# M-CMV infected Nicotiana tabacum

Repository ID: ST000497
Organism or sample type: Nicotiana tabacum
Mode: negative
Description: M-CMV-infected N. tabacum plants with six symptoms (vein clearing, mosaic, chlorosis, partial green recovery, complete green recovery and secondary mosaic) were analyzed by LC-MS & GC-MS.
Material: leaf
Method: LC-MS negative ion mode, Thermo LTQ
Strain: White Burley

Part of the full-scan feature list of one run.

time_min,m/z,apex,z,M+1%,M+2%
0.74,109.1,1.3e3,-,-,-
0.74,527.3,1.2e3,-,-,-
0.74,456.1,1.2e3,-,-,-
0.74,557.1,1.1e3,-,-,-
0.74,424.0,1.1e3,-,-,-
0.74,711.5,9.7e2,-,-,-
0.74,464.9,8.8e2,-,-,-
0.74,176.0,8.6e2,-,-,-
0.74,586.2,8.0e2,-,-,-
0.74,724.9,7.2e2,-,-,-
0.74,692.1,6.8e2,-,-,-
0.74,667.3,6.0e2,-,-,-
0.75,461.1,3.7e3,-,-,-
0.75,478.2,2.5e3,-,-,-
0.75,297.0,2.0e3,-,-,-
0.75,451.2,1.9e3,-,-,-
0.75,561.0,1.5e3,-,-,-
0.75,534.0,1.5e3,-,-,-
0.75,493.9,1.4e3,-,-,-
0.75,418.2,1.4e3,-,-,-
0.75,477.1,1.3e3,-,-,-
0.75,555.0,1.2e3,-,-,-
0.75,644.8,1.2e3,-,-,-
0.75,634.9,9.5e2,-,-,-
0.75,327.9,9.5e2,-,-,-
0.75,753.3,6.0e2,-,-,-
0.76,452.5,2.0e3,-,-,-
0.76,599.1,2.0e3,-,-,-
0.76,476.3,1.4e3,-,-,-
0.76,637.1,1.4e3,-,-,-
0.76,293.0,1.3e3,-,-,-
0.76,176.3,1.1e3,-,-,-
0.76,622.1,1.1e3,-,-,-
0.76,547.9,9.8e2,-,-,-
0.76,685.9,9.5e2,-,-,-
0.77,159.1,4.5e3,-,-,-
0.77,323.0,4.2e3,-,-,-
0.77,177.0,3.1e3,-,-,-
0.77,316.1,2.7e3,-,-,-
0.77,111.1,2.3e3,-,-,-
0.77,240.0,2.2e3,-,-,-
0.77,130.1,1.6e3,-,-,-
0.77,317.9,1.3e3,-,-,-
0.77,484.0,1.2e3,-,-,-
0.77,619.8,9.2e2,-,-,-
0.77,577.4,8.0e2,-,-,-
0.77,567.5,7.2e2,-,-,-
0.78,303.0,1.8e3,-,-,-
0.78,306.0,1.6e3,-,-,-
0.78,266.1,1.3e3,-,-,-
0.78,541.7,7.8e2,-,-,-
0.78,564.1,6.2e2,-,-,-
0.78,602.2,6.0e2,-,-,-
0.78,523.7,5.6e2,-,-,-
0.78,506.0,5.4e2,-,-,-
0.78,597.9,5.3e2,-,-,-
0.78,699.3,5.3e2,-,-,-
0.78,539.7,5.2e2,-,-,-
0.78,144.2,4.3e3,-,-,-
0.78,203.0,4.1e3,-,-,-
0.78,244.2,2.1e3,-,-,-
0.78,383.9,1.9e3,-,-,-
0.78,339.9,1.7e3,-,-,-
0.78,467.8,1.2e3,-,-,-
0.78,382.1,1.0e3,-,-,-
0.78,458.1,8.5e2,-,-,-
0.78,388.2,7.5e2,-,-,-
0.78,520.1,5.5e2,-,-,-
0.79,236.1,2.4e3,-,-,-
0.79,257.0,2.2e3,-,-,-
0.79,279.5,1.2e3,-,-,-
0.79,350.8,1.0e3,-,-,-
0.79,319.2,9.5e2,-,-,-
0.80,362.1,3.0e3,-,-,-
0.80,204.1,2.9e3,-,-,-
0.80,134.2,2.7e3,-,-,-
0.80,86.3,1.9e3,-,-,-
0.80,358.8,1.6e3,-,-,-
0.80,282.5,1.1e3,-,-,-
0.80,294.5,8.9e2,-,-,-
0.80,414.1,7.5e2,-,-,-
0.81,236.6,3.9e3,-,-,-
0.81,352.0,6.9e2,-,-,-
0.81,319.7,6.6e2,-,-,-
0.82,404.2,2.3e3,-,-,-
0.82,423.0,1.7e3,-,-,-
0.82,386.8,1.4e3,-,-,-
0.82,419.1,7.5e2,-,-,-
0.82,401.2,5.9e2,-,-,-
0.83,388.0,1.2e3,-,-,-
0.84,234.1,1.3e3,-,-,-
0.87,665.1,1.7e3,1,44,11
0.87,285.2,5.7e2,-,-,-
0.87,311.0,3.3e3,-,-,-
0.87,333.0,1.0e3,-,-,-
0.89,82.5,7.5e2,-,-,-
0.90,304.0,4.4e3,1,20,-
0.90,310.3,1.2e3,-,-,-
0.90,403.8,5.4e2,-,-,-
0.91,111.3,3.9e3,-,-,-
